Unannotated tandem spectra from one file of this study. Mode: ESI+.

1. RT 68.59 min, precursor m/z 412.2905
412.2905 999
